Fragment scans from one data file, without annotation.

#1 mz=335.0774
{"productMz": [134.0356, 137.0229, 141.0723, 169.0651, 183.0539, 186.0736, 197.0606, 213.0544, 214.0613, 225.0569, 229.0853, 242.0590, 253.0511, 269.0450, 270.0542, 285.0774], "abundance": [6, 22, 2, 3, 2, 5, 11, 23, 19, 40, 8, 5, 45, 19, 100, 67]}
